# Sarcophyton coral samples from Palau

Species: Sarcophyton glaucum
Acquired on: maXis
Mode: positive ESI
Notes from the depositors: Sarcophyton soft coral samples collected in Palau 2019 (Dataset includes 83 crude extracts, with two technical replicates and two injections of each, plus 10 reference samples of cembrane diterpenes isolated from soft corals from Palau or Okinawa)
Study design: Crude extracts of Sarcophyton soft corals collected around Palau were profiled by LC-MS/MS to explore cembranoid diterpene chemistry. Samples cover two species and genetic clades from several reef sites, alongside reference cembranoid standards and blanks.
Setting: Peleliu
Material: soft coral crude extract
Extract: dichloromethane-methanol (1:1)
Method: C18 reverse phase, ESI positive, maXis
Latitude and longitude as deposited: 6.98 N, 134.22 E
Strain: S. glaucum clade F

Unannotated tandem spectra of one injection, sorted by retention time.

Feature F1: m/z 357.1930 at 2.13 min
- Tall [> 30 %]: 355.2135	357.1938
- Medium [5–30 %]: 95.0518	105.0383	119.0553	121.0346	147.0934	157.0748	169.0769	171.0925	185.1081	189.0721	225.1426	247.0709	256.9727	341.1994	355.1763
- Short [≤ 5 %]: 120.0573	133.0696	283.1556

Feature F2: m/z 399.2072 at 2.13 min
- Tall [> 30 %]: 399.2043
- Medium [5–30 %]: 115.9292	339.1810	341.1962
- Short [≤ 5 %]: 72.8984	117.9294	131.0638	188.9010	198.1719	288.9548	340.1886	356.1793	373.1587	393.9699

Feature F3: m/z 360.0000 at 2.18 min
- Tall [> 30 %]: 147.0909	357.1930	358.1984
- Medium [5–30 %]: 105.0395	109.0676	119.0561	121.0711	131.0587	133.0722	142.0479	143.0593	145.0755	155.0580	157.0746	159.0559	159.0929	160.0931	163.1268	169.0800	185.1096	211.1302	213.1392	215.1022	215.1255	216.9058	225.1078	243.0860	253.1774	271.1547	273.0865	292.8972	297.9815	299.1834	301.2029	320.8929	343.1826

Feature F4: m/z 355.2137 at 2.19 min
- Tall [> 30 %]: 355.2128
- Medium [5–30 %]: 96.0446	155.0587	161.0674	165.0664	166.0759	317.1359	353.2045
- Short [≤ 5 %]: 295.0292

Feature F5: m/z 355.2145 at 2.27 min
- Tall [> 30 %]: 355.2150
- Medium [5–30 %]: 107.0526	131.0558	179.1058	188.8950	201.9208	230.1189	353.1624

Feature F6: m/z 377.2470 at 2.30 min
- Tall [> 30 %]: 203.0851	375.2047
- Medium [5–30 %]: 95.0533	97.0671	105.0396	107.0541	121.0344	130.9742	131.0576	135.0898	147.0487	156.0665	159.0922	169.0760	175.0510	175.1235	177.0614	187.0907	188.0651	189.0706	201.0672	202.0739	204.0905	211.1270	217.1027	219.1126	225.1440	257.1384	272.1596	285.1711	300.1604	332.1845	339.1813	346.2634	357.1915	358.1917

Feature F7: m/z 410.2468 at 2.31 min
- Tall [> 30 %]: 203.0857	332.1863
- Medium [5–30 %]: 175.0518	176.0600	189.0673	202.0759	204.0909	217.1018	218.1059	272.1623	285.1340	300.1576	317.1615	333.1898	377.2454
- Short [≤ 5 %]: 164.0587	177.0648	191.0849	205.0953	258.1037	283.1562	301.1617

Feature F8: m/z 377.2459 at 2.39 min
- Tall [> 30 %]: 203.0860	217.1009	332.1858
- Medium [5–30 %]: 105.0376	107.0520	119.0548	143.0580	145.0735	157.0741	164.0574	165.0661	175.0512	175.0879	176.0611	187.0521	187.1244	188.0662	189.0682	201.0724	202.0785	204.0925	206.9097	216.0933	229.1036	232.1255	239.1634	243.1234	257.1400	258.1081	272.1653	283.1568	300.1550	317.1624	333.1928	339.1815	375.2041

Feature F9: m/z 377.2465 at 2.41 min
- Tall [> 30 %]: 203.0852	217.1038	339.1816	375.2069
- Medium [5–30 %]: 97.0674	107.0185	119.0540	123.0522	130.9729	133.0719	145.0741	147.0920	151.0475	159.0935	161.0714	175.0496	175.0881	176.0596	177.1018	181.0292	183.0977	188.0622	189.0663	190.0790	197.1109	204.0880	229.1025	258.1110	272.1604	285.1311	285.1616	300.1579	317.1642	329.1633	332.1844	357.1953

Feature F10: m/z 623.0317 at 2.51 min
- Tall [> 30 %]: 477.9851	540.0039	623.0318
- Medium [5–30 %]: 289.9292	331.9424	351.9502	393.9620	413.9702	415.9661	455.9819	475.9904	541.0057	558.0142
- Short [≤ 5 %]: 269.9222	290.9138	329.9457	457.9765	478.9834

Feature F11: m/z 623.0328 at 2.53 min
- Tall [> 30 %]: 477.9854	540.0033	623.0316
- Medium [5–30 %]: 289.9294	331.9417	351.9502	393.9620	413.9697	415.9655	455.9819	457.9780	475.9881	541.0056	558.0146
- Short [≤ 5 %]: 269.9205	291.9240	349.9546	373.9546	395.9604	478.9855	559.0192

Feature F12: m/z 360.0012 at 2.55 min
- Tall [> 30 %]: 93.0364	98.0261	105.0369	107.0542	109.0697	114.0591	119.0547	145.0729	147.0938	159.0911	171.0931	197.1096	253.1797	341.1925	344.2460	357.1939	358.1998
- Medium [5–30 %]: 91.0188	95.0522	121.0331	121.0706	123.0871	133.0737	134.0725	135.0863	138.0967	147.0531	161.1057	169.0734	177.0714	184.0997	185.1099	211.1214	215.1244	218.1427	339.1818

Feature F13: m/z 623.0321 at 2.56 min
- Tall [> 30 %]: 477.9852	540.0036	623.0325
- Medium [5–30 %]: 331.9424	351.9497	393.9619	413.9692	415.9648	455.9811	457.9768	475.9886	541.0069	558.0151
- Short [≤ 5 %]: 287.9341	289.9294	290.9140	291.9240	311.9355	353.9447	373.9548	395.9573

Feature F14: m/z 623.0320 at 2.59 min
- Tall [> 30 %]: 477.9843	540.0032	623.0313
- Medium [5–30 %]: 289.9290	331.9425	351.9506	393.9615	413.9712	415.9640	455.9818	457.9768	475.9881	541.0037	558.0145
- Short [≤ 5 %]: 269.9207	287.9339	290.9139	291.9259	329.9462	373.9576	395.9603	559.0148

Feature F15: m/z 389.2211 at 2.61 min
- Tall [> 30 %]: 389.2205
- Medium [5–30 %]: 359.1740
- Short [≤ 5 %]: 121.0720	157.0786	159.0878	173.1093	177.0642	187.0627	194.9154	217.0228	289.1271	293.1109	329.1580	341.1674	357.1410	371.1749	372.1799	373.1821	387.1704	387.2018	387.2698

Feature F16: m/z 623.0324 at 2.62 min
- Tall [> 30 %]: 477.9850	540.0040	623.0317
- Medium [5–30 %]: 289.9288	331.9433	351.9489	393.9627	413.9703	415.9655	455.9820	457.9783	475.9902	541.0054	558.0159
- Short [≤ 5 %]: 373.9547	395.9593

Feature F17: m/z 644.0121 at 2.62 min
- Tall [> 30 %]: 325.2032	327.2153
- Medium [5–30 %]: 326.2003	328.2264	338.1785	339.1812	340.1907	341.1954	343.2146	345.2297	602.0161	622.0344	644.0070
- Short [≤ 5 %]: 199.0364	340.8722	344.2178	361.2086	473.1206

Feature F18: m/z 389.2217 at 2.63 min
- Tall [> 30 %]: 389.2216
- Medium [5–30 %]: 84.9221	128.9948	131.0564	133.0708	145.0741	193.0307	219.9171	225.0611	329.1498	331.9434	343.1839	359.1803	361.1877	373.1933	387.1686	387.2097

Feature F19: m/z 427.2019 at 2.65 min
- Tall [> 30 %]: 367.1794	427.2030
- Medium [5–30 %]: 119.0536	159.0575	160.9888	169.0798	191.1182	240.0142	317.8473	368.1801	369.1834	411.8557

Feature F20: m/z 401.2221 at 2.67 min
- Tall [> 30 %]: 401.2214
- Medium [5–30 %]: 341.1976	399.2054
- Short [≤ 5 %]: 74.8945	81.0320	105.0389	115.9288	145.0747	147.0913	159.0627	212.8948	323.1906	331.9401	339.1818	341.1423	342.2022	343.2230	353.9431	359.1834	360.1870	383.2125	385.1959	397.9530

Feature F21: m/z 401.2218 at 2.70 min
- Tall [> 30 %]: 341.1978	401.2210
- Medium [5–30 %]: 115.9288	399.2062
- Short [≤ 5 %]: 133.0706	133.9427	145.0754	159.0043	159.0951	173.1104	181.0801	197.1084	316.9652	323.1812	331.1854	339.1921	340.1867	342.2032	343.2111	357.1904	358.2020	383.2055	391.1684

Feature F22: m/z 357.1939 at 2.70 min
- Tall [> 30 %]: 357.1933
- Medium [5–30 %]: 93.0341	107.0540	119.0563	131.0555	143.0590	159.0925	183.0933	281.1782	339.1811	355.1746	355.2162
- Short [≤ 5 %]: 105.0369	121.0693	155.0600	157.0740	168.0695	171.0879	179.0639	211.1423	220.9162	285.8918	297.1307	299.1884	302.3172	341.1951

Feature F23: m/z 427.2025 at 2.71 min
- Tall [> 30 %]: 367.1790	427.2035
- Medium [5–30 %]: 123.0133	135.0885	203.0847	229.0983	241.0614	249.1442	283.1507	357.1957	368.1819	376.1925	385.2187	424.3045

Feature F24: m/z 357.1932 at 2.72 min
- Tall [> 30 %]: 355.1731	357.1929
- Medium [5–30 %]: 93.0347	105.0396	131.0571	133.0714	145.0747	169.0775	188.8953	337.1703	355.2162
- Short [≤ 5 %]: 91.0195	107.0532	121.0713	143.0555	150.0368	161.9000	176.9200	183.0979	185.0759	185.1100	197.1141	222.8864	229.1102	295.1210

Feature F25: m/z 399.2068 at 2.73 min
- Tall [> 30 %]: 399.2063
- Medium [5–30 %]: 115.9300	130.9719	133.9410	188.8964	211.0104	311.9265	339.1830	340.1842	341.1987	373.1627	393.9571
- Short [≤ 5 %]: 98.9413	113.9317	181.0219	290.9218	313.9404	373.9598	397.1895

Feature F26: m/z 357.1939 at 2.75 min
- Tall [> 30 %]: 357.1936
- Medium [5–30 %]: 171.0937	355.1761	355.2123
- Short [≤ 5 %]: 119.0555	123.0540	129.0404	130.9759	133.0690	135.0885	143.0582	145.0744	147.0544	159.0941	160.8982	169.0794	180.0787	183.0942	185.0719	189.1121	197.1114	201.1053	233.1032	280.9375	297.1301

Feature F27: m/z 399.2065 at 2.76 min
- Tall [> 30 %]: 399.2077
- Medium [5–30 %]: 105.0366	115.9283	128.9955	130.9702	132.9778	133.9424	145.0722	165.0683	183.0984	245.0498	250.0073	339.1826	341.1972	343.2086	355.9403	357.1280	358.1941	375.2094	391.9692	393.9631

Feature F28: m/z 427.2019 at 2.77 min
- Tall [> 30 %]: 367.1767	427.2014
- Medium [5–30 %]: 105.0376	149.0691	188.8936	220.9157	222.9280	250.9284	259.1330	292.8910	329.1649	332.1847	368.1780	371.1686	385.1811	405.1982	424.2411	424.2983	425.2743

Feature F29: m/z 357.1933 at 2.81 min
- Tall [> 30 %]: 355.1785	357.1938
- Medium [5–30 %]: 107.0538	131.0601	133.0707	160.0624	173.1179	183.0935	188.8962	203.0457	225.1407	339.1837	340.1805	355.2113
- Short [≤ 5 %]: 105.0351	117.0380	134.8969	189.0723	209.1106

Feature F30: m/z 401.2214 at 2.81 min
- Tall [> 30 %]: 401.2213
- Medium [5–30 %]: 115.9294	339.1837	341.1974	399.2068
- Short [≤ 5 %]: 106.0409	109.0342	117.0407	121.0690	133.9419	140.8918	147.0491	157.0757	159.0567	177.0680	194.9163	195.0069	197.1088	203.0512	217.0536	235.0771	239.1631	247.9174	267.1574	284.1110	318.8744	333.9703	341.1609	342.2003	343.2085	358.1932	371.1726	383.1994
